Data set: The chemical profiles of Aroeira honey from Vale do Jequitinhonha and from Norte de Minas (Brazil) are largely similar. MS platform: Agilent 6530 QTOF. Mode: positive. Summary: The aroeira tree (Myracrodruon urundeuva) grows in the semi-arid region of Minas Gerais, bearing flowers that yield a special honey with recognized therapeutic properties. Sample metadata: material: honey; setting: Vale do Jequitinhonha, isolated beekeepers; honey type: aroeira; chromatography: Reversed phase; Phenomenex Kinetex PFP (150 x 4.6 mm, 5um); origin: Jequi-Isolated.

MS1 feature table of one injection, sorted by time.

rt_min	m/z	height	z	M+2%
7.93	479.168	9.5e2	-	-
7.94	231.121	2.5e3	-	-
7.94	141.002	1.4e3	-	-
7.94	193.930	1.3e3	-	-
7.94	328.138	1.1e3	-	-
7.95	371.169	1.1e3	-	-
7.95	137.965	1.1e3	-	-
7.96	194.118	1.1e3	-	-
7.97	118.042	3.1e3	-	-
7.97	108.058	2.8e3	-	-
7.97	138.091	1.2e3	-	-
7.97	114.067	1.1e3	-	-
7.97	129.104	1.1e3	-	-
7.97	331.133	9.7e2	-	-
7.97	446.796	9.5e2	-	-
7.97	332.022	9.2e2	-	-
7.97	341.266	8.7e2	-	-
7.97	123.081	2.9e3	-	-
7.97	103.055	2.9e3	-	-
7.97	349.140	2.4e3	-	-
7.97	107.050	2.4e3	-	-
7.97	240.062	2.3e3	-	-
7.97	319.129	2.2e3	1	-
7.97	360.107	1.9e3	-	-
7.97	120.057	1.7e3	-	-
7.97	234.046	1.6e3	-	-
7.97	119.048	1.3e3	-	-
7.97	152.081	1.3e3	-	-
7.97	313.176	1.1e3	-	-
7.97	229.098	9.3e2	-	-
7.97	142.947	9.0e2	-	-
7.97	501.159	8.8e2	-	-
7.98	323.160	2.5e3	-	-
7.98	218.078	1.5e3	-	-
7.98	365.107	1.2e3	-	-
7.98	310.127	1.1e3	-	-
7.98	160.111	8.9e2	-	-
7.99	351.081	1.7e3	-	-
7.99	152.982	1.3e3	-	-
7.99	223.067	9.2e2	-	-
8.00	254.093	2.3e3	-	-
8.00	126.967	1.5e3	-	-
8.00	314.159	9.0e2	-	-
8.01	138.966	1.1e3	-	-
8.01	134.942	1.1e3	-	-
8.01	243.941	1.0e3	-	-
8.02	228.102	1.0e3	-	-
8.02	272.092	2.6e3	-	-
8.02	330.189	1.1e3	-	-
8.02	113.059	9.1e2	-	-
8.03	302.195	1.6e3	-	-
8.03	309.100	1.4e3	-	-
8.03	111.010	1.1e3	-	-
8.04	141.959	1.3e3	-	-
8.04	441.299	1.1e3	-	-
8.04	160.113	1.0e3	-	-
8.04	225.110	9.6e2	-	-
8.04	165.058	8.9e2	-	-
8.05	367.101	2.8e3	1	-
8.05	529.203	2.7e3	-	-
8.05	258.076	1.6e3	-	-
8.05	116.931	1.3e3	-	-
8.05	201.123	1.2e3	-	-
8.05	296.147	1.1e3	-	-
8.05	104.960	8.6e2	-	-
8.06	365.101	1.2e3	-	-
8.06	158.154	1.0e3	-	-
8.07	279.160	1.7e3	-	-
8.07	289.091	1.4e3	-	-
8.07	122.054	1.3e3	-	-
8.07	109.077	1.0e3	-	-
8.07	313.180	9.4e2	-	-
8.07	234.147	1.2e3	-	-
8.07	216.980	1.2e3	-	-
8.07	390.183	9.5e2	-	-
8.07	154.974	8.5e2	-	-
8.08	132.081	2.2e3	-	-
8.08	231.122	1.8e3	-	-
8.08	132.102	1.2e3	-	-
8.09	441.803	1.4e3	-	-
8.09	238.109	1.3e3	-	-
8.09	178.086	1.2e3	-	-
8.10	132.045	3.0e3	-	-
8.10	246.102	1.0e3	-	-
8.10	223.065	1.0e3	-	-
8.10	123.097	1.0e3	-	-
8.11	194.117	8.4e2	-	-
8.12	349.143	9.6e2	-	-
8.13	207.032	1.3e3	-	-
8.13	242.093	1.1e3	-	-
8.13	109.944	9.8e2	-	-
8.13	138.063	8.8e2	-	-
8.13	363.113	8.8e2	-	-
8.14	105.070	2.7e3	-	-
8.14	108.079	1.2e3	-	-
8.14	273.222	1.0e3	-	-
8.15	122.969	1.4e3	-	-
8.16	149.061	1.8e3	-	-
8.16	153.139	1.6e3	-	-
8.16	127.074	1.3e3	-	-
